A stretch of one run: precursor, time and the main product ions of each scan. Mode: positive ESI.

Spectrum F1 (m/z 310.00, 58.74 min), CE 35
m/z (Th)|Relative
201.96|3
203.82|5
207.99|2
208.87|2
243.97|12
245.27|4
245.90|19
246.96|3
267.84|29
281.90|63
292.00|7
309.87|100

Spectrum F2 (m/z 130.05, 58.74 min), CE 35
m/z (Th)|Relative
83.86|20
101.85|1
111.96|1
129.87|100

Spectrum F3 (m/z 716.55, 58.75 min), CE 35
m/z (Th)|Relative
459.19|4
503.10|100
699.03|7

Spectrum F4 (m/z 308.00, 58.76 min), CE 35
m/z (Th)|Relative
201.89|9
207.98|2
209.12|3
243.88|36
244.96|5
265.81|26
279.88|64
290.04|5
307.87|100

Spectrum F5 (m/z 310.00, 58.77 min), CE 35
m/z (Th)|Relative
201.82|3
203.74|6
208.98|2
243.98|12
245.23|3
245.94|21
247.00|3
267.84|31
281.84|69
291.95|6
309.93|100

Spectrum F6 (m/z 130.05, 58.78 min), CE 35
m/z (Th)|Relative
83.88|20
101.95|1
111.93|1
129.81|100

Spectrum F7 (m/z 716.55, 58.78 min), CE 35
m/z (Th)|Relative
308.97|3
415.12|3
459.17|4
503.11|100
699.18|6

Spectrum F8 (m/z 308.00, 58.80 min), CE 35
m/z (Th)|Relative
201.96|9
207.93|2
209.00|3
243.93|35
244.96|5
265.85|30
279.88|62
289.98|6
307.92|100

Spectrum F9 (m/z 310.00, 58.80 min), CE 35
m/z (Th)|Relative
201.97|2
203.79|8
243.87|11
245.86|25
246.95|3
267.79|29
281.88|69
292.00|5
309.85|100

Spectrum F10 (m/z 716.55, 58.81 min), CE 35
m/z (Th)|Relative
415.20|3
503.14|100
699.09|5

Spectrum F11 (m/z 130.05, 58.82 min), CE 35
m/z (Th)|Relative
83.79|20
111.92|1
129.82|100

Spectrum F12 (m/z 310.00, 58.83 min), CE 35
m/z (Th)|Relative
202.01|2
203.92|6
207.89|3
243.95|10
246.00|19
267.85|30
281.92|66
291.99|6
309.90|100

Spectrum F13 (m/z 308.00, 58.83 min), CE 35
m/z (Th)|Relative
201.92|7
207.98|3
208.99|3
243.92|35
244.95|4
265.81|30
279.92|64
281.01|2
290.04|6
307.87|100

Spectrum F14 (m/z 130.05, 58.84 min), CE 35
m/z (Th)|Relative
83.77|20
129.77|100

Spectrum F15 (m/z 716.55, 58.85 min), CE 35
m/z (Th)|Relative
415.13|3
459.14|4
503.15|100
699.08|6

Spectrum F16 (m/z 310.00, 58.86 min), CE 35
m/z (Th)|Relative
201.93|3
203.87|5
208.11|2
243.97|11
245.92|27
246.90|3
267.86|29
281.91|64
292.02|6
309.88|100

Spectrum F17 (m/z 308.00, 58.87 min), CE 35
m/z (Th)|Relative
201.86|8
207.98|3
209.03|2
243.94|35
245.06|5
265.82|30
279.88|67
290.07|6
307.90|100

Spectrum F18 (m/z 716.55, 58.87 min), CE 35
m/z (Th)|Relative
415.21|3
459.14|4
503.10|100
699.05|7

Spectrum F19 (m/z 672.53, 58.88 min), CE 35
m/z (Th)|Relative
371.22|3
415.15|3
459.09|100
654.93|9

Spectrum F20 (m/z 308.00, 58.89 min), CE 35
m/z (Th)|Relative
201.90|8
208.07|2
208.93|3
243.92|32
245.07|6
265.83|25
279.89|61
289.95|6
307.90|100

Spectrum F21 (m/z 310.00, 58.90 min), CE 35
m/z (Th)|Relative
201.92|3
203.94|5
243.92|10
245.95|19
247.06|2
267.83|28
281.88|63
291.90|6
309.88|100

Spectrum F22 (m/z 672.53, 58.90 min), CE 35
m/z (Th)|Relative
371.13|3
459.09|100
655.20|7

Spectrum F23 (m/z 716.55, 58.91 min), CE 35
m/z (Th)|Relative
308.93|3
415.17|3
459.09|4
503.15|100
699.16|6

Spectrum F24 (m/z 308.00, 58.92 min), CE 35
m/z (Th)|Relative
201.96|11
208.01|3
243.94|35
244.95|6
265.89|31
279.88|66
290.10|5
307.93|100

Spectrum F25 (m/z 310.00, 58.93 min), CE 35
m/z (Th)|Relative
201.91|2
203.92|6
243.95|12
245.02|2
245.95|25
246.96|3
267.83|29
281.94|68
292.00|5
309.86|100

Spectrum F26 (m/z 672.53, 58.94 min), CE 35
m/z (Th)|Relative
371.24|3
415.28|3
459.06|100
654.94|8

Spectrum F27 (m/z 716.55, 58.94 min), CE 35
m/z (Th)|Relative
415.23|4
459.09|4
503.10|100
699.11|7

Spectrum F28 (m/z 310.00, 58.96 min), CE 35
m/z (Th)|Relative
203.81|6
244.00|13
245.05|2
245.96|23
247.00|3
267.80|30
281.88|69
292.03|6
309.86|100

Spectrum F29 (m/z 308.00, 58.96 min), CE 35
m/z (Th)|Relative
201.84|9
207.93|3
208.89|3
243.90|35
244.97|6
265.79|30
279.88|63
290.04|5
307.91|100

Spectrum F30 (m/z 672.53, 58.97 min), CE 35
m/z (Th)|Relative
265.03|3
371.16|4
415.13|3
459.12|100
655.14|8

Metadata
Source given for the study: Solanum lycopersicum
Mass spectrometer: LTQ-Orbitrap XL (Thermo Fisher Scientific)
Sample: dev stage: stage 2 fruit; organism: Solanum lycopersicum; tissue: fruit; isolate: KTP001
Study: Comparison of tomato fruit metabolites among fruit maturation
